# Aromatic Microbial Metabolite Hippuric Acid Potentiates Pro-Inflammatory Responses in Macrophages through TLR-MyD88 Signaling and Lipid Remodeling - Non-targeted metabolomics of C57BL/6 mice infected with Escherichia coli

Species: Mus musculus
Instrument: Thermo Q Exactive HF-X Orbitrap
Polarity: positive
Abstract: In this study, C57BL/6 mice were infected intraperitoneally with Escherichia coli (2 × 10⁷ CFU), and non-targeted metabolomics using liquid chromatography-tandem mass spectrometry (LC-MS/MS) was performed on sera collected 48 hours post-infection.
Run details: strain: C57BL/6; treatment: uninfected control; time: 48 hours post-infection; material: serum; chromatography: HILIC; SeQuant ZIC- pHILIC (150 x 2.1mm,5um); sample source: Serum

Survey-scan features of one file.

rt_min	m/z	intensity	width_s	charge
0.10	61.0400	2.1e6	8	-
0.21	118.0866	3.6e6	14	-
0.23	168.1236	5.4e6	14	-
0.27	194.0852	6.3e6	8	-
0.27	141.1139	5.2e6	8	-
0.27	217.1077	2.8e6	25	-
0.29	114.0917	6.3e6	18	-
0.33	61.0400	2.2e6	17	-
0.44	104.1073	2.3e6	6	-
0.46	194.0852	5.9e6	8	-
0.46	168.1235	5.3e6	6	-
0.46	118.0866	3.4e6	5	-
0.50	135.1020	6.7e6	10	-
0.56	61.0400	2.3e6	10	-
0.58	152.1286	2.2e6	7	-
0.61	141.1139	5.2e6	5	-
0.63	168.1236	5.6e6	36	-
0.63	190.1080	3.5e6	69	-
0.65	152.1286	2.3e6	13	-
0.71	212.1017	2.9e5	50	-
0.73	141.1139	5.2e6	13	-
0.84	114.0918	6.3e6	16	-
0.86	141.1139	5.2e6	57	-
0.86	61.0400	2.3e6	33	-
0.86	172.1337	2.1e6	77	-
0.88	194.0852	6.7e6	23	-
0.88	73.0650	1.1e6	61	-
1.03	118.0866	3.6e6	30	-
1.17	118.0866	3.3e6	30	-
1.21	239.1396	6.5e6	27	-
1.21	624.4998	5.4e5	7	1
1.22	576.4998	2.0e6	8	1
1.22	561.4891	1.5e6	8	1
1.22	559.4733	1.3e6	8	1
1.22	578.5158	1.2e6	9	1
1.22	520.4372	1.1e6	8	1
1.22	574.4843	9.4e5	7	1
1.22	577.4839	8.8e5	9	1
1.22	548.4685	8.0e5	8	1
1.22	552.5000	5.6e5	10	1
1.22	579.4999	5.6e5	7	1
1.22	533.4577	5.4e5	8	-
1.22	545.4941	5.4e5	8	-
1.22	568.4373	5.1e5	6	-
1.22	546.4528	5.0e5	8	-
1.22	543.4784	5.0e5	8	-
1.22	522.4528	4.9e5	8	1
1.22	542.4217	4.8e5	7	-
1.22	514.3904	4.5e5	8	-
1.22	544.4375	4.0e5	9	-
1.22	566.4215	3.8e5	8	-
1.22	580.5319	3.6e5	7	-
1.22	598.4842	3.6e5	7	-
1.22	541.4631	3.1e5	4	-
1.22	475.2982	3.1e5	4	-
1.22	572.4686	2.9e5	7	-
1.24	251.2011	1.6e6	11	1
1.24	492.4057	1.1e6	8	1
1.24	468.4056	9.9e5	8	1
1.24	503.4104	8.9e5	8	1
1.24	290.1899	8.3e5	7	3
1.24	494.4214	8.2e5	8	1
1.24	469.3897	7.8e5	8	-
1.24	505.4262	7.7e5	9	1
1.24	518.4214	7.0e5	8	1
1.24	521.4214	6.7e5	8	-
1.24	477.3949	6.1e5	8	-
1.24	540.4059	6.0e5	9	1
1.24	550.4844	5.1e5	8	-
1.24	517.4626	5.0e5	9	-
1.24	557.4575	4.7e5	8	-
1.24	384.5826	4.5e5	6	-
1.24	328.2003	4.3e5	6	3
1.24	575.4683	4.3e5	9	1
1.24	415.3577	4.2e5	6	-
1.24	535.4735	4.1e5	8	-
1.24	488.3743	4.1e5	8	-
1.24	516.4061	4.1e5	8	-
1.24	391.3578	4.0e5	7	-
1.24	496.4370	3.9e5	6	-
1.24	501.3946	3.8e5	7	-
1.24	405.3735	3.8e5	7	-
1.24	563.5053	3.8e5	7	-
1.24	531.4416	3.5e5	8	-
1.24	594.5104	3.4e5	6	-
1.24	473.3635	3.4e5	7	-
1.24	403.3576	3.3e5	7	-
1.24	519.4784	3.3e5	6	-
1.24	536.4320	3.2e5	6	-
1.24	538.4477	3.1e5	6	-
1.24	461.3996	3.1e5	7	-
1.24	551.4682	3.0e5	6	-
1.24	459.3841	2.9e5	7	-
1.24	507.4421	2.8e5	4	-
1.24	489.4310	2.8e5	6	-
1.24	554.5160	2.6e5	4	-
1.24	592.4948	2.6e5	6	-
1.26	223.1699	3.4e6	10	1
1.26	466.3900	9.3e5	10	1
1.26	464.3743	9.3e5	9	1
1.26	350.2075	9.3e5	8	-
1.26	433.3684	8.2e5	8	1
1.26	434.7808	8.1e5	8	2
1.26	462.3586	7.9e5	8	-
1.26	490.3900	6.8e5	9	-
1.26	515.2908	6.4e5	8	-
1.26	475.3791	5.7e5	10	-
1.26	451.3791	5.2e5	8	-
1.26	519.4057	5.0e5	7	-
1.26	431.3527	4.8e5	8	-
1.26	319.1547	3.7e5	8	-
1.26	377.3420	3.0e5	7	-
1.26	493.3897	2.9e5	7	-
1.28	585.2721	5.7e6	8	1
1.28	299.1397	5.4e6	7	1
1.28	221.1542	3.2e6	10	1
1.28	346.2748	2.3e6	7	1
1.28	627.5360	1.6e6	7	1
1.28	344.2591	1.5e6	6	-
1.28	447.3478	1.3e6	9	1
1.28	436.3430	1.2e6	7	1
1.28	449.3634	1.2e6	8	1
1.28	438.3587	1.1e6	7	-
1.28	351.2901	1.1e6	9	1
1.28	445.3321	9.4e5	8	-
1.28	233.1543	8.0e5	8	-
1.28	361.2016	7.0e5	7	-
1.28	279.1233	6.6e5	8	-
1.28	205.1593	6.6e5	11	-
1.28	207.1749	6.3e5	20	-
1.28	359.1859	5.6e5	8	-
1.28	421.3320	5.5e5	7	-
1.28	599.5046	5.4e5	6	-
1.28	480.3695	5.4e5	8	-
1.28	440.3743	5.3e5	8	-
1.28	393.3007	5.2e5	8	-
1.28	412.3429	5.0e5	6	-
1.28	467.3743	5.0e5	7	-
1.28	405.3371	4.8e5	7	-
1.28	298.2748	4.7e5	9	-
1.28	257.1178	4.3e5	7	-
1.28	253.2532	4.1e5	7	-
1.28	377.3059	4.1e5	8	-
1.28	460.3429	4.0e5	7	-
1.28	443.3162	4.0e5	7	-
1.28	375.2901	4.0e5	7	-
1.28	177.1643	3.8e5	20	-
1.28	373.2527	3.6e5	6	-
1.28	375.1811	3.6e5	8	-
1.28	387.2173	3.6e5	6	-
1.28	203.1437	3.5e5	24	-
1.28	79.0545	3.5e5	6	-
1.28	401.3057	3.5e5	6	-
1.28	461.3270	3.3e5	6	-
1.28	229.1594	3.3e5	7	-
1.28	482.3851	3.2e5	6	-
1.28	435.3839	3.2e5	6	-
1.28	141.0703	2.9e5	7	-
1.28	185.1330	2.7e5	4	-
1.28	429.3369	2.7e5	6	-
1.28	151.0759	2.6e5	7	-
1.30	91.0545	5.5e6	28	1
1.30	305.2479	5.4e6	7	1
1.30	320.2591	4.8e6	7	1
1.30	329.2481	4.6e6	7	1
1.30	338.2696	3.7e6	7	1
1.30	105.0703	2.9e6	9	-
1.30	95.0858	2.8e6	28	-
1.30	362.2697	2.7e6	7	1
1.30	293.1916	2.3e6	8	2
1.30	119.0859	2.2e6	8	-
1.30	299.2588	2.1e6	9	1
1.30	331.2637	2.1e6	7	1
1.30	161.1329	1.8e6	8	-
1.30	133.1016	1.7e6	19	-
1.30	247.1699	1.7e6	8	-
1.30	237.1855	1.7e6	8	-
1.30	309.2219	1.7e6	6	1
1.30	281.2481	1.7e6	10	1
1.30	118.0655	1.6e6	23	-
1.30	117.0702	1.5e6	8	-
1.30	75.8068	1.5e6	7	-
1.30	135.1172	1.5e6	9	-
1.30	267.2113	1.4e6	7	-
1.30	283.2062	1.4e6	7	1
1.30	219.1386	1.4e6	8	-
1.30	163.1486	1.3e6	9	-
1.30	205.1229	1.3e6	10	-
1.30	145.1016	1.3e6	7	-
1.30	261.1855	1.2e6	7	-
1.30	346.1689	1.2e6	7	-
1.30	81.0702	1.2e6	13	-
1.30	336.2540	1.2e6	7	-
1.30	93.0702	1.1e6	10	-
1.30	167.1072	1.1e6	8	-
1.30	175.1486	1.1e6	9	-
1.30	137.1329	1.1e6	8	-
1.30	75.8075	1.1e6	8	-
1.30	207.1386	1.0e6	8	-
1.30	147.1173	1.0e6	9	-
